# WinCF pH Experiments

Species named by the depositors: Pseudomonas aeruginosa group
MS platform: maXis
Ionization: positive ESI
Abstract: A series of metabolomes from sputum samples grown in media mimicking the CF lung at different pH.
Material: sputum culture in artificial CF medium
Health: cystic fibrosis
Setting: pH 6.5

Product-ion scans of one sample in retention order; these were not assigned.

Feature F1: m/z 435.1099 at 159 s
112.0493 26; 127.0493 17; 129.1024 17; 132.0102 15; 135.8772 14; 136.0609 100; 136.0800 16; 137.0452 14;
137.0651 14; 152.0579 30; 172.1112 17; 187.1058 17; 193.1022 16; 200.1397 13; 203.0693 16; 207.0659 14;
210.0163 24; 213.0898 15; 221.1084 17; 231.0907 14; 260.0628 14; 262.1152 14; 283.1326 15; 305.1028 15;
313.0585 20; 332.0788 14; 333.9179 16; 337.6915 19; 348.3564 15; 351.0699 15; 363.1988 20; 376.7098 18;
404.2039 15; 412.1836 15; 421.2442 14; 424.6700 14

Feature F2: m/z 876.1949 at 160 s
98.9012 8; 101.8745 10; 112.0499 17; 122.0275 13; 144.1031 12; 152.0558 100; 153.0565 16; 161.0599 37;
175.1416 7; 179.0103 11; 183.0201 7; 188.0588 9; 189.0933 7; 204.0864 13; 207.0787 14; 208.0824 7;
213.1566 9; 225.0863 9; 232.0834 20; 233.0955 9; 250.0856 8; 277.0421 9; 283.1696 8; 305.0505 31;
306.0578 9; 323.0637 8; 403.0979 8; 476.1102 8; 530.1376 8; 539.0018 8; 562.2720 9; 622.0186 11;
627.1176 8; 628.1213 7; 674.3143 9; 876.1984 8

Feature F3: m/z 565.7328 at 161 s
98.0569 13; 115.0851 10; 127.0509 11; 129.0535 11; 136.0641 15; 149.0629 13; 161.0529 12; 162.0762 12;
186.0741 11; 187.1005 13; 192.0717 10; 198.0671 14; 204.0961 12; 207.0782 25; 208.0824 10; 217.1158 11;
225.0866 100; 225.1317 13; 226.0923 22; 247.0689 31; 257.1318 12; 277.0417 20; 305.0544 11; 323.0675 42;
327.1674 10; 344.1732 11; 345.0404 17; 351.2005 10; 399.1860 20; 407.2390 13; 459.2532 11; 483.0706 13;
496.3059 13; 500.6773 13; 503.2603 13; 512.2272 13

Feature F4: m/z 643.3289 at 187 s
100.0726 12; 117.0722 11; 130.0441 11; 132.1105 19; 147.0816 14; 158.0796 12; 161.0727 12; 178.0601 12;
183.1461 12; 199.1451 12; 203.1028 11; 214.1556 11; 227.1088 13; 229.1549 100; 230.1592 52; 245.0819 24;
266.1106 15; 274.1010 11; 280.2030 12; 286.1407 28; 287.1418 16; 302.0973 27; 303.0952 11; 348.0738 12;
350.1462 12; 380.1622 13; 387.1837 20; 388.0626 12; 397.1685 12; 404.8987 11; 409.2059 11; 415.1817 20;
430.2418 11; 442.2189 11; 573.2064 13; 643.3292 17

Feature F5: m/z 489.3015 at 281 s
123.1102 3; 127.0471 3; 143.0955 4; 183.1169 4; 186.1473 3; 199.1493 4; 213.1682 6; 227.1442 3;
231.1210 4; 237.1645 6; 249.1402 3; 260.9740 4; 287.3087 4; 294.1856 3; 303.1859 4; 310.2669 3;
320.2416 3; 337.2539 5; 338.2397 3; 339.2645 5; 340.2607 3; 412.2823 8; 413.2642 25; 413.3449 4;
414.2711 11; 431.2987 5; 444.3140 3; 452.2668 4; 466.1983 4; 470.2872 29; 471.2932 10; 472.1109 3;
472.2917 6; 476.9345 3; 483.1885 4; 489.3017 100

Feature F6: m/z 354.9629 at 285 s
61.9074 12; 92.0252 13; 105.0344 57; 106.9004 12; 108.9572 12; 109.1025 13; 118.8816 11; 120.0223 25;
122.8764 12; 130.1643 16; 135.0536 12; 135.8702 10; 138.0359 12; 151.9941 14; 166.0759 11; 168.9938 100;
170.0079 13; 181.1157 11; 195.0793 33; 196.0884 10; 205.1052 13; 218.8942 9; 223.1080 11; 225.0450 11;
230.0312 13; 240.0228 12; 240.0906 10; 245.1838 10; 252.1327 16; 254.1473 12; 257.1092 14; 269.1319 11;
291.1081 9; 313.2004 12; 334.1321 9; 347.1367 14

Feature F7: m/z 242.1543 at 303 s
85.0538 11; 97.9879 12; 114.0404 10; 117.0573 12; 121.0982 11; 130.0647 8; 130.0806 8; 130.9958 13;
131.0868 9; 139.9669 9; 144.0389 13; 154.0769 8; 155.0134 12; 158.0574 15; 159.0665 53; 160.0830 6;
163.0873 14; 167.0353 8; 168.0785 12; 169.0865 12; 172.0763 47; 173.0796 5; 174.8522 8; 184.0754 100;
185.0804 34; 186.0862 15; 187.0976 6; 188.0913 12; 198.0976 18; 199.0893 9; 223.1228 9; 227.0383 9;
231.0483 10; 232.9254 8; 240.1398 7; 242.1549 10

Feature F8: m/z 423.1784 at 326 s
50.0447 5; 112.1252 6; 120.0830 10; 141.0860 14; 142.9389 100; 143.9427 9; 144.9404 11; 149.0456 12;
155.0553 9; 174.0513 12; 192.0757 11; 193.1627 7; 198.1786 10; 233.1133 7; 238.0802 9; 240.1180 8;
241.0646 12; 246.1151 8; 299.1804 10; 310.1016 10; 317.0745 8; 341.1921 7; 341.2508 7; 343.2181 7;
344.8957 6; 357.1965 9; 359.1790 12

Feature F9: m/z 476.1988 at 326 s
98.1079 6; 111.0460 8; 111.1193 6; 116.0004 11; 148.0741 8; 154.9291 8; 172.9333 7; 173.0745 6;
174.9756 6; 181.1610 6; 195.9538 6; 213.9675 9; 231.9780 13; 240.0965 7; 251.1959 6; 257.1823 9;
281.1656 7; 291.1960 13; 303.2061 7; 303.8364 6; 304.1310 6; 319.1949 16; 333.1476 11; 335.1700 15;
336.1805 6; 337.2060 100; 338.2038 28; 339.2162 14; 344.8736 6; 352.1765 9; 353.1823 6; 355.2161 26;
356.2654 8; 357.2427 8; 391.3708 6; 414.3448 8

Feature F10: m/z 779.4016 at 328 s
95.0857 8; 145.0277 13; 148.1273 10; 157.0542 10; 184.0781 14; 207.1311 10; 240.2227 9; 247.2389 12;
298.2728 8; 303.2295 100; 303.2725 10; 304.2315 28; 316.1124 8; 321.2379 10; 322.2274 9; 334.2188 12;
341.2324 12; 353.1805 9; 365.1197 9; 367.2478 12; 376.1693 9; 398.1953 9; 420.1998 8; 436.1704 8;
437.2057 8; 460.9773 8; 464.1965 8; 476.7643 9; 477.1853 10; 498.8898 12; 500.8808 8; 500.9120 11;
643.0128 8; 649.1008 11; 670.8383 13; 694.9969 10

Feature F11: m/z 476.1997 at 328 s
129.0848 12; 135.0742 10; 137.1311 10; 183.0063 14; 187.1490 12; 197.0050 14; 201.0938 10; 205.1960 13;
231.9775 11; 279.0331 11; 279.1228 11; 290.0912 11; 293.2006 13; 305.1127 15; 315.2719 14; 319.1988 52;
319.3366 12; 320.1981 14; 321.2036 10; 323.2059 12; 335.1632 22; 337.2048 100; 337.2654 22; 338.2011 22;
339.2085 11; 339.2434 13; 340.2050 10; 341.1920 13; 354.2011 13; 355.1669 13; 355.2206 33; 357.2432 12;
362.1915 10; 435.1652 12; 438.1612 11; 458.3265 10

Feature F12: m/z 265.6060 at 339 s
60.9539 57; 91.0532 62; 95.0508 68; 97.9917 62; 101.9826 46; 106.0634 71; 119.0831 72; 123.0438 61;
131.0002 52; 133.0901 64; 135.0764 72; 136.0972 45; 143.0358 71; 144.0789 53; 159.0703 58; 159.1285 74;
169.0526 46; 170.0465 53; 172.0815 60; 178.9976 50; 181.0405 77; 183.0618 57; 184.0799 50; 185.0826 88;
191.0715 87; 191.1044 82; 194.9930 100; 197.0859 47; 198.0887 45; 204.0189 59; 207.1482 51; 210.0852 90;
211.0991 73; 223.1195 55; 247.0764 61; 247.1295 77

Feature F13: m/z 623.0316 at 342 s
125.9961 14; 136.0649 11; 168.0000 12; 203.9567 10; 248.9141 13; 313.3572 10; 317.1137 10; 331.9644 11;
335.2265 14; 342.8797 10; 370.1489 11; 378.0765 10; 378.8848 11; 386.2093 12; 390.2315 10; 393.9716 17;
395.9696 16; 403.3089 11; 413.9645 11; 434.0397 13; 457.9994 11; 458.9570 12; 475.9989 17; 477.9888 47;
478.9830 11; 492.1955 11; 533.9332 10; 540.0072 77; 541.0808 11; 549.0954 11; 558.0245 37; 560.0159 11;
582.8414 12; 584.7000 12; 616.4384 14; 623.0278 100

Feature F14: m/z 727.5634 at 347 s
103.0575 7; 184.0837 7; 252.9193 6; 281.1393 5; 295.3082 6; 296.3283 15; 297.3411 6; 298.3527 7;
312.3247 8; 313.1266 5; 313.3095 5; 313.3591 100; 314.3025 5; 314.3623 32; 315.3601 8; 316.3709 9;
316.9156 5; 322.8348 8; 353.0615 5; 356.9340 6; 359.2624 6; 403.2732 7; 437.1909 9; 437.6751 5;
438.1942 11; 439.2043 7; 443.0058 8; 459.2596 5; 476.8908 7; 482.0223 6; 489.7953 5; 529.1079 5;
627.3588 5; 652.2505 5; 723.9896 7; 727.5721 6

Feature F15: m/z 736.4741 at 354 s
113.0724 7; 133.0881 7; 135.0397 7; 155.0703 8; 184.0729 24; 251.7572 7; 281.1392 7; 282.2802 8;
321.1988 6; 322.2100 10; 322.2695 16; 329.1908 7; 337.2349 9; 339.1906 6; 339.2492 9; 367.3587 6;
382.1885 8; 390.1884 9; 416.2085 8; 421.2318 6; 423.3886 6; 433.1871 6; 436.9060 7; 437.1926 100;
438.2001 20; 439.1939 10; 447.4389 6; 455.1877 6; 493.2148 7; 494.1732 7; 548.3505 6; 675.3411 7;
677.3365 6; 684.9157 7; 710.3622 7; 734.5641 6

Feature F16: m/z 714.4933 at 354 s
106.8984 15; 125.0608 14; 151.1449 12; 164.9226 15; 184.0723 58; 184.1079 13; 185.0099 13; 219.8127 12;
252.2621 13; 274.0948 15; 282.2797 100; 283.2844 43; 284.2943 15; 285.0388 12; 297.1830 14; 300.2929 13;
323.9285 14; 339.2602 14; 361.2321 27; 378.1655 12; 380.1898 12; 389.0074 15; 393.2728 24; 396.2347 12;
413.1755 20; 415.1103 13; 415.2520 14; 437.1976 25; 445.1210 16; 457.8676 18; 461.1570 14; 493.2281 13;
571.0724 14; 577.5189 12; 596.1906 12; 698.3871 17

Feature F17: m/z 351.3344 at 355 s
95.0877 11; 98.9821 9; 101.0454 13; 110.0408 9; 121.0981 9; 122.1020 7; 123.1188 6; 125.0963 10;
127.0730 100; 129.0465 6; 130.0986 7; 133.9722 11; 156.0123 9; 156.0942 8; 157.1041 7; 163.0745 9;
168.1443 7; 175.1490 7; 184.0674 9; 199.0134 7; 203.0577 8; 209.0351 10; 210.0018 11; 213.1359 7;
223.0781 7; 239.1941 13; 239.2441 7; 241.1109 11; 247.9334 7; 252.2209 7; 261.1278 10; 269.8790 7;
280.1201 12; 290.1353 7; 334.3021 12; 335.3137 9

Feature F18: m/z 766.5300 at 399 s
119.0920 12; 124.0781 12; 131.0678 21; 132.0925 12; 133.0872 30; 147.0819 16; 149.0944 12; 165.0914 11;
171.1191 13; 177.1131 54; 177.1472 12; 184.0730 100; 219.0443 12; 219.1282 12; 221.1357 23; 231.9921 12;
235.1332 12; 247.2074 24; 248.2468 12; 255.1752 13; 265.1615 13; 273.2270 11; 283.1695 14; 291.2281 46;
292.2403 16; 309.1892 27; 318.2583 12; 335.2669 18; 353.2148 15; 373.3571 11; 404.2440 14; 443.2738 14;
471.2992 12; 623.3625 13; 625.5219 15; 672.5551 12

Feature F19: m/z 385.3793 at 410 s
95.0878 11; 110.0763 5; 111.0817 5; 113.0618 5; 119.0855 6; 124.1179 4; 131.0869 6; 143.0859 4;
159.0435 7; 161.0931 4; 167.0225 5; 172.0068 5; 174.0279 4; 181.1826 8; 198.9687 4; 199.1538 5;
211.0894 5; 215.1227 4; 231.9738 6; 235.0660 5; 242.0689 9; 244.0584 5; 259.1371 6; 264.2789 4;
267.1270 6; 267.2244 5; 324.1325 6; 324.3273 100; 325.2106 6; 325.3263 29; 326.2549 8; 339.2163 4;
343.1559 5; 347.2887 4; 361.2884 5; 385.3834 5

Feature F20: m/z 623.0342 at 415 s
111.0481 17; 144.9369 14; 184.0744 28; 185.0800 21; 189.0848 15; 189.1148 14; 215.0293 16; 217.1067 14;
219.2176 17; 250.1669 20; 270.3202 26; 293.9261 18; 297.2504 15; 313.1755 14; 313.3514 18; 319.2216 14;
319.2551 18; 321.2388 23; 323.0059 14; 323.2576 62; 348.1779 16; 349.2135 16; 353.2068 14; 358.2154 15;
371.2548 16; 372.3164 14; 393.9722 16; 395.9590 17; 475.0213 15; 540.0030 58; 541.0048 20; 558.0081 16;
579.3528 16; 583.7917 14; 619.3879 18; 623.0325 100

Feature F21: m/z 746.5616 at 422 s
72.0764 7; 76.0706 5; 95.9716 8; 104.1053 6; 133.0863 32; 134.0849 5; 135.0952 6; 136.9821 5;
160.0275 5; 177.1118 21; 177.1488 7; 178.1174 7; 184.0740 100; 185.0792 10; 215.1312 7; 219.1145 6;
221.1418 9; 271.2651 5; 283.2759 5; 325.2711 7; 338.2975 6; 339.2950 5; 353.2257 5; 450.0575 6;
459.2334 5; 479.1413 5; 495.4239 5; 531.6065 5; 547.3376 15; 548.3370 7; 578.5251 10; 604.5323 10;
605.5524 7; 621.6801 5; 643.4312 5; 683.4850 6

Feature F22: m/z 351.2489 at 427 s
95.0876 6; 96.0832 7; 98.9850 5; 104.1088 7; 105.0668 6; 107.0833 6; 109.1023 6; 113.8662 4;
116.9625 6; 121.0969 6; 125.0000 41; 125.0962 6; 135.1180 5; 147.1153 7; 170.9108 6; 184.0738 100;
185.0791 6; 186.0852 5; 191.1731 6; 203.1113 6; 208.1335 5; 208.9774 5; 236.2404 8; 237.1853 6;
245.1243 5; 253.1180 4; 253.9694 4; 264.2689 43; 265.2719 21; 266.2792 7; 283.3427 5; 293.1868 6;
310.0979 4; 315.1870 5; 319.1376 5; 332.3317 5

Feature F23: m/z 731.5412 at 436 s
124.9981 3; 133.0854 4; 141.1661 4; 148.1344 4; 155.1120 3; 169.1973 4; 175.1489 3; 184.0730 89;
185.0781 14; 204.0840 3; 212.1182 3; 235.0959 4; 263.2387 3; 274.7462 4; 298.0704 3; 339.2845 3;
343.2253 3; 352.9261 3; 355.2077 3; 375.1248 3; 375.2898 3; 376.2922 3; 377.2667 100; 377.3495 4;
378.2695 21; 378.7082 4; 379.1879 4; 379.2284 3; 379.2670 6; 380.1890 4; 384.7527 3; 396.3881 3;
434.2541 3; 591.5004 3; 591.6889 3; 632.2857 3

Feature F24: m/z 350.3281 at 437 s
95.0876 14; 96.0826 11; 98.9898 14; 111.0458 16; 112.9918 12; 124.1154 14; 124.9993 46; 133.0847 18;
138.1220 17; 151.0974 12; 153.1010 14; 163.0894 10; 169.0965 13; 170.1890 12; 170.9808 14; 171.1212 16;
172.1133 11; 177.0720 14; 177.7895 11; 184.0716 100; 185.0782 28; 186.1440 14; 189.1118 12; 194.1998 14;
217.0068 11; 221.1433 11; 230.1322 17; 248.1615 14; 249.1583 16; 256.2615 10; 259.1461 12; 264.2675 53;
264.3032 13; 265.2670 14; 265.2906 13; 274.8780 12

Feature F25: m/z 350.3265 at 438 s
65.0364 6; 96.9243 6; 98.9821 8; 107.0822 8; 109.0588 5; 121.1025 7; 124.9994 26; 141.9232 5;
143.0145 9; 148.0911 7; 148.1105 5; 151.0716 9; 151.0985 5; 160.1232 7; 166.0694 6; 167.0841 6;
184.0743 100; 185.0710 8; 197.0805 6; 199.1004 5; 205.1991 5; 206.1369 4; 213.8389 6; 215.1022 7;
222.2180 7; 230.1369 12; 241.0092 10; 256.2652 5; 264.2704 51; 264.3208 10; 265.2685 21; 297.1760 5;
311.2123 6; 319.3120 5; 334.1065 6; 348.2485 5

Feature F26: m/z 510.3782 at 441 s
104.1094 18; 127.1478 16; 131.0435 18; 134.0988 30; 153.0496 18; 159.0259 18; 164.9174 15; 173.0328 17;
180.9551 19; 184.0871 20; 192.0951 23; 211.0748 17; 213.0692 20; 233.0678 15; 237.1068 17; 242.2729 18;
256.2620 18; 262.1503 23; 291.8952 21; 311.7701 16; 313.3067 37; 337.1945 21; 339.2234 17; 343.2035 17;
369.3380 22; 382.2855 16; 396.2939 16; 407.2985 16; 411.2716 16; 435.1625 19; 451.3396 100; 452.3373 30;
482.3187 16; 492.5703 17; 493.3602 19; 508.5536 29

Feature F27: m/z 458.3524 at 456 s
98.9938 9; 108.0770 10; 109.0442 13; 116.1128 10; 131.0652 13; 132.0990 8; 133.0534 11; 145.0851 8;
155.0118 21; 162.0100 13; 175.0860 8; 180.9603 9; 183.0950 8; 191.0687 12; 201.0627 10; 204.0802 11;
206.1966 11; 242.0778 11; 247.0764 10; 257.1917 9; 264.2623 11; 272.2317 14; 279.2655 8; 280.2762 8;
282.9013 10; 303.1783 10; 331.2022 11; 341.3057 22; 438.3265 11; 439.3398 8; 453.9368 13; 455.8616 14;
456.3328 9; 456.3965 10; 456.4559 10; 458.3509 100

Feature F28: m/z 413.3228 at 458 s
99.0256 8; 122.8808 15; 140.1386 14; 141.1192 14; 148.0718 12; 156.0843 9; 159.0786 10; 159.1563 10;
163.0781 12; 165.0273 11; 165.0937 8; 180.9605 9; 181.0242 10; 232.9193 8; 240.0320 9; 243.1183 10;
243.9962 8; 259.1147 8; 264.2659 11; 298.2813 9; 299.1084 9; 299.2769 8; 311.1903 9; 312.2021 9;
312.9545 9; 324.0000 8; 329.1912 8; 340.8766 9; 341.2474 9; 342.3499 8; 343.1889 9; 344.1949 12;
354.3099 9; 364.2716 9; 394.3772 8; 413.3241 100

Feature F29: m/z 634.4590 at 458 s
120.0417 54; 136.0881 74; 164.9303 67; 174.1328 59; 179.0404 59; 198.1536 58; 206.0542 58; 222.1470 71;
260.1235 56; 264.2632 58; 287.1165 69; 302.2104 51; 310.1298 52; 311.2019 57; 329.2015 53; 339.2894 68;
347.1959 52; 351.2895 48; 352.2439 71; 354.0032 59; 361.0049 56; 364.2906 56; 377.2583 70; 377.3047 86;
378.3240 91; 379.3312 100; 380.8955 60; 397.1967 56; 478.3198 62; 507.4780 49; 519.2460 64; 522.4260 52;
537.2730 71; 614.6235 62; 631.4427 53; 631.8823 53

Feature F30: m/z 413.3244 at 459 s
111.1110 8; 123.0770 7; 125.0007 5; 131.0049 5; 159.1187 6; 181.0300 7; 183.1113 7; 184.0728 5;
189.0220 13; 191.0634 5; 198.0111 7; 210.9680 8; 218.9794 6; 227.2000 6; 238.2552 6; 264.2658 6;
273.2168 7; 275.0994 6; 286.1707 7; 311.1843 19; 319.1416 6; 319.1984 6; 321.7997 9; 321.9316 6;
322.2563 7; 331.2270 7; 340.2273 7; 343.2010 11; 349.2099 5; 350.2247 7; 358.2413 6; 369.2240 8;
379.2137 7; 410.4336 7; 411.3777 7; 413.3244 100

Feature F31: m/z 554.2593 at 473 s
120.0852 10; 137.1288 13; 140.0632 12; 158.0997 11; 177.0907 10; 181.1530 9; 184.0813 20; 190.0865 8;
199.1340 8; 221.1880 11; 251.1676 10; 261.1439 12; 264.2625 10; 265.1389 9; 272.3008 9; 285.1147 16;
301.1399 8; 302.9328 8; 313.2072 11; 315.2296 8; 325.2784 9; 330.3275 13; 341.2913 10; 345.3463 10;
346.8477 13; 360.2686 10; 385.8380 12; 410.3731 16; 412.3768 10; 419.1805 16; 440.9035 9; 445.2801 10;
478.3313 9; 504.3480 10; 533.6482 8; 554.2589 100

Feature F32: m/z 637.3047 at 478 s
147.1231 4; 239.0507 4; 240.0506 4; 250.3055 5; 257.0742 4; 261.1377 4; 274.1015 4; 281.1859 5;
283.1163 4; 295.1272 4; 296.1149 4; 334.0958 4; 335.2194 4; 337.0320 9; 393.0128 5; 393.0858 27;
393.1316 6; 393.1619 4; 394.0949 4; 403.2971 4; 412.1068 4; 449.1549 5; 469.1267 4; 525.1779 27;
525.2557 4; 526.1821 15; 575.8660 4; 581.1777 5; 581.2449 100; 582.2477 32; 582.3475 4; 583.2422 11;
583.5521 5; 584.2693 4; 635.5554 4; 637.3030 18

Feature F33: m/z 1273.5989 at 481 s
184.0700 4; 266.1171 4; 415.8269 3; 422.3253 3; 492.3935 3; 538.5264 3; 563.5676 3; 575.4645 3;
581.2338 8; 582.2651 3; 584.8196 4; 587.8567 5; 634.3423 3; 634.3774 5; 636.0607 4; 636.1222 3;
636.3013 3; 637.3057 100; 637.4799 3; 638.0123 3; 638.0876 3; 638.3103 26; 639.3154 14; 643.2598 3;
653.4583 3; 719.2469 4; 720.2335 3; 730.5498 3; 731.1624 4; 915.5079 4; 926.5109 3; 1001.3680 5;
1037.3887 4; 1044.2823 3; 1072.5219 3; 1095.4860 4

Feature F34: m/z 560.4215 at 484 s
103.0434 15; 117.0659 6; 133.0697 9; 137.0544 9; 152.1044 12; 164.0160 19; 173.0772 8; 184.0722 11;
201.1391 9; 207.1943 8; 226.9275 9; 245.0562 7; 250.1419 8; 252.8118 8; 258.2867 6; 277.1771 6;
277.2168 7; 281.7795 15; 305.2207 6; 361.2732 11; 366.1444 7; 397.3712 21; 398.3703 18; 400.3763 8;
433.2078 7; 439.4025 6; 447.2876 7; 450.3997 11; 518.3315 6; 526.3315 7; 551.5483 9; 556.9860 9;
557.3989 11; 557.5538 7; 558.3486 7; 560.4219 100

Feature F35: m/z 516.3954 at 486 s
135.0975 8; 135.1160 10; 166.0964 10; 184.0729 8; 193.0524 7; 194.9933 8; 195.0613 10; 203.1740 9;
205.0739 9; 207.1142 9; 209.1186 6; 221.1557 9; 230.1866 14; 232.0889 11; 280.1336 11; 292.1298 9;
317.1917 8; 325.1568 7; 329.2197 9; 341.2549 6; 345.2247 7; 354.0781 8; 363.2633 8; 365.6920 9;
369.2433 6; 377.2076 8; 377.2500 7; 381.2837 7; 394.3458 9; 449.2994 6; 470.5613 8; 478.3895 10;
489.8040 7; 513.9197 8; 514.4966 7; 516.3944 100

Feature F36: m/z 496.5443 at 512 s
111.0796 11; 124.0803 10; 133.0858 11; 167.0868 11; 177.1147 22; 201.1335 13; 203.1797 8; 228.2650 9;
231.1964 12; 244.2542 9; 252.0665 9; 255.2888 11; 268.0732 13; 272.2913 15; 275.1425 9; 280.2934 10;
287.0594 10; 287.3154 14; 289.2796 9; 295.1750 11; 323.1596 12; 332.2201 9; 357.3247 8; 358.2722 9;
409.4560 9; 412.3207 9; 421.2161 9; 425.2272 10; 439.3902 9; 450.5222 11; 469.1310 10; 478.5359 12;
479.5341 11; 494.4235 12; 494.5524 10; 496.5432 100

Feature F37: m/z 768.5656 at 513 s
100.9576 10; 111.9886 9; 112.1170 7; 160.1434 7; 164.0084 16; 164.0381 9; 184.0742 100; 185.0753 21;
186.0757 11; 187.0813 6; 201.1589 8; 207.2115 6; 258.1622 8; 261.1827 7; 279.1863 7; 292.3439 6;
355.2836 7; 357.1519 7; 361.2771 10; 405.3316 8; 440.2698 6; 441.3047 8; 448.3520 8; 467.3589 7;
511.3904 6; 514.2623 6; 561.3623 6; 604.5410 7; 623.4907 7; 624.5087 10; 625.4973 6; 626.5297 11;
627.5238 10; 631.5679 6; 697.9199 7; 767.0128 6

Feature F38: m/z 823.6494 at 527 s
104.1052 9; 126.0539 14; 134.1286 12; 184.0739 100; 185.0768 22; 204.0850 20; 205.0763 10; 209.0607 10;
259.1718 10; 287.3113 12; 314.2666 10; 320.2678 8; 372.2163 9; 410.4773 9; 423.2815 9; 423.3202 20;
423.4901 10; 441.3289 15; 442.3190 10; 465.3360 9; 490.3135 9; 520.3781 10; 533.3813 9; 578.3765 12;
616.6008 11; 628.5944 18; 639.5743 11; 643.5921 10; 654.9730 9; 695.4786 11; 753.5612 8; 766.5684 16;
767.5659 15; 808.6735 9; 811.6268 9; 823.6389 26

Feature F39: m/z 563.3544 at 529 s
91.0551 12; 133.0638 15; 164.0684 12; 179.0723 43; 180.0749 15; 181.0780 14; 190.0234 18; 197.0800 100;
198.0871 12; 199.0846 16; 215.0893 17; 220.1721 16; 239.0920 28; 256.1377 12; 270.2809 40; 271.2750 17;
279.0842 14; 279.1925 13; 289.0494 13; 292.1464 12; 297.1792 14; 307.1786 15; 325.2988 14; 367.3012 14;
391.2037 12; 397.3734 18; 415.3407 12; 448.2586 21; 449.2567 13; 451.2373 20; 453.2766 14; 500.3872 15;
503.3356 26; 518.3355 15; 560.3862 50; 563.3554 88

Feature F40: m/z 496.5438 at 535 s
107.0813 9; 120.0809 14; 121.1024 11; 123.1166 14; 140.0703 17; 140.1385 14; 151.0837 13; 151.1448 13;
155.0132 10; 161.0248 13; 166.0834 15; 184.0727 15; 189.1667 14; 240.2659 10; 242.0903 12; 244.2600 9;
245.2085 9; 246.2710 17; 258.2768 14; 268.2996 12; 272.3040 15; 273.3053 12; 282.3184 12; 291.1756 11;
295.2370 10; 329.2482 10; 360.3705 13; 362.2256 13; 378.2579 18; 450.4709 11; 454.5089 15; 461.9936 9;
478.5357 10; 479.5361 16; 494.5599 27; 496.5475 100
